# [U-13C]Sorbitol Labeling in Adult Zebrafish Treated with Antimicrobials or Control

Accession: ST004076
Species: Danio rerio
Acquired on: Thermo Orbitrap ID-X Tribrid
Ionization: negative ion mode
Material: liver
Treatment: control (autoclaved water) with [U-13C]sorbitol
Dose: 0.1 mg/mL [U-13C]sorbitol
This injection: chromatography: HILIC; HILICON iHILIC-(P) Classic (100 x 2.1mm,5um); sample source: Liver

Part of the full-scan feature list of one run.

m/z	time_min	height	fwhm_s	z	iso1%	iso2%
78.959	12.62	2.4e4	6	-	-	-
174.993	12.62	2.9e3	8	-	-	-
121.031	12.64	5.4e3	9	-	-	-
125.900	12.65	3.5e4	11	-	-	-
281.004	12.65	4.3e3	9	-	-	-
434.986	12.65	2.6e3	11	-	-	-
127.015	12.66	6.5e3	66	-	-	-
423.029	12.66	3.2e3	11	-	-	-
281.006	12.66	3.0e3	7	-	-	-
199.001	12.66	2.8e3	8	-	-	-
341.025	12.67	1.6e4	9	1	12	-
143.021	12.67	7.6e3	125	-	-	-
88.041	12.67	3.7e3	5	-	-	-
96.970	12.68	9.0e4	5	-	-	-
565.048	12.68	4.6e4	9	1	16	-
217.003	12.68	3.5e4	81	-	-	-
425.081	12.68	1.1e4	7	1	11	10
156.001	12.68	3.8e3	55	-	-	-
141.020	12.69	2.6e4	41	-	-	-
130.087	12.72	2.5e4	97	-	-	-
157.087	12.72	2.9e3	56	-	-	-
587.030	12.73	4.1e3	8	-	-	-
143.107	12.74	4.2e3	128	-	-	-
96.970	12.76	8.2e4	15	-	-	-
156.998	12.76	2.6e3	11	-	-	-
141.012	12.77	4.0e3	4	-	-	-
141.023	12.77	3.6e3	15	-	-	-
88.004	12.81	2.6e3	15	-	-	-
223.020	12.82	9.2e3	106	-	-	-
112.052	12.84	4.1e3	7	-	-	-
181.010	12.84	3.6e3	7	-	-	-
328.984	12.84	2.6e3	28	-	-	-
99.007	12.85	4.0e4	3	-	-	-
243.009	12.85	8.5e3	71	-	-	-
121.031	12.87	5.7e3	11	-	-	-
174.961	12.88	3.4e3	30	-	-	-
87.009	12.88	2.8e3	5	-	-	-
83.025	12.89	2.3e4	44	-	-	-
204.970	12.89	7.0e3	27	-	-	-
73.029	12.90	3.2e4	59	-	-	-
142.996	12.90	4.5e3	36	-	-	-
143.071	12.90	3.2e3	47	-	-	-
125.900	12.91	3.5e4	10	-	-	-
121.031	12.92	5.5e3	19	-	-	-
124.040	12.92	5.0e3	65	-	-	-
128.010	12.92	4.1e3	45	-	-	-
130.060	12.92	3.0e3	5	-	-	-
94.981	12.93	6.5e4	70	-	-	-
125.900	12.93	4.8e4	2	-	-	-
83.025	12.93	2.0e4	4	-	-	-
88.004	12.93	4.7e3	71	-	-	-
116.972	12.93	3.6e3	17	-	-	-
173.424	12.94	3.0e3	4	-	-	-
119.037	12.95	1.3e4	27	-	-	-
115.040	12.95	6.9e3	50	-	-	-
120.038	12.96	2.2e4	8	-	-	-
162.982	12.97	4.9e4	69	-	-	-
68.996	12.97	4.8e4	31	-	-	-
114.936	12.97	3.8e4	49	-	-	-
130.087	12.97	2.1e4	28	-	-	-
196.938	12.97	1.1e4	30	-	-	-
128.035	12.97	8.3e3	70	-	-	-
98.025	12.97	3.3e3	13	-	-	-
110.025	12.97	2.6e3	36	-	-	-
78.959	12.98	1.9e4	5	-	-	-
156.946	12.99	2.2e4	57	-	-	-
116.934	12.99	1.1e4	39	-	-	-
87.009	12.99	9.7e3	67	-	-	-
278.941	12.99	7.4e3	25	-	-	-
174.959	12.99	3.9e3	46	-	-	-
121.039	13.00	3.4e3	23	-	-	-
88.041	13.01	3.4e3	5	-	-	-
147.946	13.02	1.5e4	70	-	-	-
100.004	13.02	3.4e3	3	-	-	-
402.995	13.03	1.5e4	9	-	-	-
88.004	13.03	3.4e3	6	-	-	-
352.945	13.03	3.1e3	25	-	-	-
141.020	13.04	2.0e4	37	-	-	-
204.972	13.04	3.6e3	5	-	-	-
123.989	13.04	3.2e3	25	-	-	-
181.009	13.05	7.7e3	33	-	-	-
131.035	13.05	5.8e3	67	-	-	-
174.961	13.05	3.4e3	16	-	-	-
174.961	13.05	3.2e3	21	-	-	-
75.009	13.06	1.1e4	52	-	-	-
141.013	13.06	6.5e3	2	-	-	-
122.025	13.06	3.2e3	64	-	-	-
171.102	13.08	3.3e3	22	-	-	-
141.013	13.10	5.8e3	2	-	-	-
103.956	13.10	3.2e3	42	-	-	-
116.928	13.11	4.9e3	60	-	-	-
286.973	13.11	4.1e3	25	-	-	-
83.025	13.13	2.3e4	21	-	-	-
141.020	13.13	1.7e4	11	-	-	-
135.045	13.13	3.5e3	36	-	-	-
116.036	13.13	2.9e3	10	-	-	-
98.025	13.13	2.9e3	4	-	-	-
141.012	13.14	3.4e3	5	-	-	-
259.022	13.15	2.8e4	7	-	-	-
174.992	13.15	5.4e3	73	-	-	-
88.004	13.15	2.9e3	4	-	-	-
89.026	13.15	2.8e3	10	-	-	-
125.900	13.16	3.8e4	7	1	2	-
116.972	13.16	3.7e3	5	-	-	-
294.179	13.16	2.7e3	5	-	-	-
151.043	13.17	3.9e3	36	-	-	-
75.009	13.18	6.4e3	5	-	-	-
168.981	13.19	1.3e4	8	-	-	-
73.029	13.20	3.2e4	9	1	2	-
109.040	13.20	3.8e3	18	-	-	-
262.955	13.20	2.6e3	8	-	-	-
78.959	13.21	5.4e3	4	-	-	-
76.970	13.21	3.7e3	2	-	-	-
196.940	13.21	3.3e3	4	-	-	-
121.031	13.22	5.7e3	8	-	-	-
220.944	13.22	3.2e3	7	-	-	-
180.031	13.22	2.7e3	2	-	-	-
243.011	13.23	4.4e3	3	-	-	-
99.007	13.24	3.6e4	2	-	-	-
250.039	13.24	5.2e3	7	-	-	-
236.918	13.24	3.1e3	8	-	-	-
270.103	13.24	2.6e3	10	-	-	-
156.993	13.25	7.0e3	4	-	-	-
162.940	13.25	4.5e3	5	-	-	-
125.900	13.27	3.7e4	6	-	-	-
278.929	13.28	3.0e3	10	-	-	-
120.038	13.29	1.4e4	5	-	-	-
87.009	13.29	7.6e3	5	-	-	-
160.949	13.29	2.9e3	7	-	-	-
293.178	13.30	6.4e3	4	-	-	-
159.993	13.30	2.6e3	4	-	-	-
158.994	13.32	2.2e4	7	-	-	-
156.987	13.32	1.8e4	4	-	-	-
89.025	13.33	8.2e4	4	-	-	-
141.020	13.33	2.2e4	11	-	-	-
294.903	13.34	6.3e3	9	-	-	-
156.985	13.34	5.0e3	7	-	-	-
116.072	13.34	3.0e3	6	-	-	-
78.959	13.35	5.0e4	4	-	-	-
505.989	13.36	5.8e4	7	1	9	-
426.023	13.36	1.0e4	8	1	9	-
157.998	13.36	3.9e3	5	-	-	-
543.945	13.37	9.2e3	6	1	18	-
94.981	13.38	4.2e3	6	-	-	-
142.022	13.38	3.9e3	5	-	-	-
88.989	13.39	4.2e3	2	-	-	-
174.951	13.40	3.8e4	7	-	-	-
310.934	13.40	1.0e4	12	-	-	-
256.961	13.40	6.7e3	3	-	-	-
212.907	13.40	6.4e3	2	-	-	-
256.968	13.40	3.2e3	8	-	-	-
116.929	13.40	3.1e3	11	-	-	-
159.992	13.41	1.2e4	11	-	-	-
314.980	13.41	3.7e3	9	-	-	-
142.975	13.42	1.2e4	16	-	-	-
506.844	13.42	5.4e3	11	-	-	-
354.943	13.42	4.4e3	7	-	-	-
143.970	13.42	4.2e3	10	-	-	-
354.924	13.42	3.6e3	13	-	-	-
201.025	13.43	1.5e4	14	-	-	-
114.980	13.43	1.2e4	12	-	-	-
180.030	13.43	7.0e3	12	-	-	-
290.890	13.43	5.4e3	11	-	-	-
115.041	13.43	4.0e3	5	-	-	-
254.968	13.43	5.1e4	10	1	6	-
312.888	13.43	3.0e4	9	-	-	-
392.893	13.43	9.5e3	14	-	-	-
410.865	13.43	8.4e3	5	-	-	-
222.941	13.43	5.5e3	6	-	-	-
526.885	13.43	5.3e3	8	-	-	-
141.013	13.43	5.1e3	5	-	-	-
466.786	13.43	4.6e3	7	-	-	-
450.922	13.43	3.8e3	8	-	-	-
410.847	13.43	2.9e3	8	-	-	-
73.029	13.44	1.8e4	4	-	-	-
114.936	13.44	1.4e4	23	-	-	-
564.841	13.44	8.3e3	8	-	-	-
351.924	13.44	7.9e3	8	-	-	-
101.025	13.44	5.7e3	4	-	-	-
82.041	13.44	4.6e3	9	-	-	-
348.845	13.44	4.2e3	6	-	-	-
562.766	13.44	3.5e3	7	-	-	-
370.902	13.44	3.4e3	7	-	-	-
162.940	13.44	2.6e3	5	-	-	-
308.900	13.45	8.9e3	10	-	-	-
114.937	13.45	8.2e3	5	-	-	-
202.079	13.45	5.3e3	17	-	-	-
273.937	13.45	5.3e3	4	-	-	-
127.016	13.45	3.4e3	2	-	-	-
426.833	13.46	5.8e4	7	-	-	-
184.985	13.46	2.4e4	7	-	-	-
428.831	13.46	9.0e3	5	-	-	-
311.893	13.46	8.3e3	6	-	-	-
256.966	13.46	7.9e3	7	-	-	-
132.946	13.46	6.6e3	14	-	-	-
98.025	13.46	4.0e3	5	-	-	-
151.043	13.46	4.0e3	6	-	-	-
360.950	13.46	3.0e3	3	-	-	-
248.889	13.46	2.9e3	10	-	-	-
408.867	13.46	3.8e4	7	1	9	-
